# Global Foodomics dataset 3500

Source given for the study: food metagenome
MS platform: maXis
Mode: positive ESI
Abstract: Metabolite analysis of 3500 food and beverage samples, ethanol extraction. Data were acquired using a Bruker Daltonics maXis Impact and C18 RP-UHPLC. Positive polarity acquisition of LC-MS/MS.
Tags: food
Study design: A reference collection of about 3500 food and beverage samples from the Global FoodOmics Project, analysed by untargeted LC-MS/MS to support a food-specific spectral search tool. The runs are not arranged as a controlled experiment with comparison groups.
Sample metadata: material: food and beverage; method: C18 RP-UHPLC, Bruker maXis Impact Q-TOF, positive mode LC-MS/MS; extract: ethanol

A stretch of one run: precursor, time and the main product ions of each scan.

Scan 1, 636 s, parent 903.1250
tall [> 25 %]	903.1257
short [≤ 5 %]	117.0918 137.0582 197.0803 505.3309 563.3746 599.5013 600.5039 679.4604 853.5845

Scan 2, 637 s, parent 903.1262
tall [> 25 %]	903.1249
short [≤ 5 %]	123.0409 137.0568 175.1324 599.4986 621.4193 622.0272 679.4692 737.5070 901.6115

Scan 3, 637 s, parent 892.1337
tall [> 25 %]	117.0912 175.1325 233.1754 447.2922 505.3337 563.3782 621.4177 679.4646 737.5001 795.5447

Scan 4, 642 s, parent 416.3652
tall [> 25 %]	151.0753 416.3647
medium [5–25 %]	123.0805 150.0670 152.0799 177.0906 191.1062
short [≤ 5 %]	164.0838 167.9931 192.1114

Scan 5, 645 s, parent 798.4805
tall [> 25 %]	167.9935
medium [5–25 %]	168.9958 169.9896 337.2732 780.4700 781.4741 798.4796
short [≤ 5 %]	259.2059 277.2155 782.4728

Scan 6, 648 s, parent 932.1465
tall [> 25 %]	932.1467
short [≤ 5 %]	123.0423 389.2533 505.3365 563.3724 622.0262 679.4601 737.5051 795.5414 853.5772

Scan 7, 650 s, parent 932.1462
tall [> 25 %]	932.1456
short [≤ 5 %]	117.0893 186.1226 389.2551 505.3316 621.4178 622.0281 679.4647 737.4918 853.5842

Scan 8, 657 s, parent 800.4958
tall [> 25 %]	167.9933
medium [5–25 %]	168.9959 169.9899 337.2745 782.4844 783.4861 784.4960 800.4960
short [≤ 5 %]	279.2336 353.2702

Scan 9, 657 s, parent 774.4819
tall [> 25 %]	167.9937
medium [5–25 %]	123.0419 137.0567 168.9959 169.9892 184.0741 311.2568 756.4711 757.4722 774.4816

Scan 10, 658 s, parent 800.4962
tall [> 25 %]	167.9936
medium [5–25 %]	168.9962 169.9894 337.2741 782.4844 783.4890 800.4959
short [≤ 5 %]	279.2307 353.2692 784.4851

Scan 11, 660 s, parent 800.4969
tall [> 25 %]	167.9937
medium [5–25 %]	168.9959 169.9896 337.2741 782.4866 783.4876 800.4961
short [≤ 5 %]	279.2332 353.2708 784.4865

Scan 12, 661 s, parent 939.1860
tall [> 25 %]	108.0853 115.0750 117.0907 137.1061 157.1215 175.1318 233.1741 622.0331
medium [5–25 %]	99.0805 425.3139

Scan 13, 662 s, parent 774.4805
tall [> 25 %]	167.9935
medium [5–25 %]	168.9953 169.9890 184.0728 259.2043 313.2764 756.4706 757.4690 774.4780
short [≤ 5 %]	589.4837

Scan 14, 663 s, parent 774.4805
tall [> 25 %]	167.9936
medium [5–25 %]	168.9967 169.9894 184.0731 259.2072 313.2743 756.4719 757.4695 774.4816
short [≤ 5 %]	758.4729

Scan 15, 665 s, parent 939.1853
tall [> 25 %]	108.0857 115.0748 117.0909 137.1061 175.1334 233.1733 291.2155 622.0326
medium [5–25 %]	99.0804 166.1278

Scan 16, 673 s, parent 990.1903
tall [> 25 %]	990.1891
short [≤ 5 %]	117.0895 157.1028 186.1234 447.2920 622.0323 679.4599 737.5029 738.5081 795.5461

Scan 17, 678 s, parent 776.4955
tall [> 25 %]	167.9932
medium [5–25 %]	168.9958 169.9895 184.0721 313.2741 758.4833 759.4849 776.4961
short [≤ 5 %]	261.2211 279.2313

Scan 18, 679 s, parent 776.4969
tall [> 25 %]	167.9938
medium [5–25 %]	168.9953 169.9890 184.0746 313.2738 353.2691 758.4860 759.4887 776.4957
short [≤ 5 %]	760.4845

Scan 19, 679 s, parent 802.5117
tall [> 25 %]	167.9933
medium [5–25 %]	168.9952 169.9889 337.2745 339.2870 784.4982 785.5076 786.5047 802.5094
short [≤ 5 %]	279.2322

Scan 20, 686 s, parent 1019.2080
tall [> 25 %]	1019.2079
medium [5–25 %]	622.0275
short [≤ 5 %]	99.0832 117.0913 389.2479 447.2992 621.4208 679.4625 796.5479 853.5985

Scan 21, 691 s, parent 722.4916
tall [> 25 %]	495.2670 496.2701 551.3289 552.3328 607.3915 608.3947 663.4545 664.4576
medium [5–25 %]	439.2034 685.4368

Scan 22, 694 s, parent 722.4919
tall [> 25 %]	495.2666 496.2702 551.3292 552.3324 607.3912 608.3951 663.4536 664.4572
medium [5–25 %]	439.2040 685.4357

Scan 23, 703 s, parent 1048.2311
tall [> 25 %]	1048.2290
medium [5–25 %]	622.0273
short [≤ 5 %]	175.1319 244.1638 389.2511 447.2938 563.3749 679.4547 795.5438 796.5538

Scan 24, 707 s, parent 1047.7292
tall [> 25 %]	1047.7296
medium [5–25 %]	117.0902 622.0317
short [≤ 5 %]	87.0445 233.1693 563.3831 621.4240 737.5042 796.5432 853.5797

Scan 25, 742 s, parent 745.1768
tall [> 25 %]	745.1779
medium [5–25 %]	123.0436 137.0569 181.0818 184.0740 329.1562 385.1860 438.2894 743.6011
short [≤ 5 %]	311.1474

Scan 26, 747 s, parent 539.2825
tall [> 25 %]	123.0409 282.2780
medium [5–25 %]	181.0845 235.1289 237.1098 249.1100 281.2947 283.2831 299.3055 537.2585

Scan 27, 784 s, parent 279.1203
tall [> 25 %]	201.0455 221.1149 277.1063 277.1772 279.1200
medium [5–25 %]	165.0890 205.0875 223.0936 235.1331 277.1394
